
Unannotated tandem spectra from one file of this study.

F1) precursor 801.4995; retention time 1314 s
423.3606 999
441.3716 559
405.3514 429
424.3667 352
442.3772 200
406.3560 146
765.4788 111
203.1796 96
425.3708 72
783.4894 59
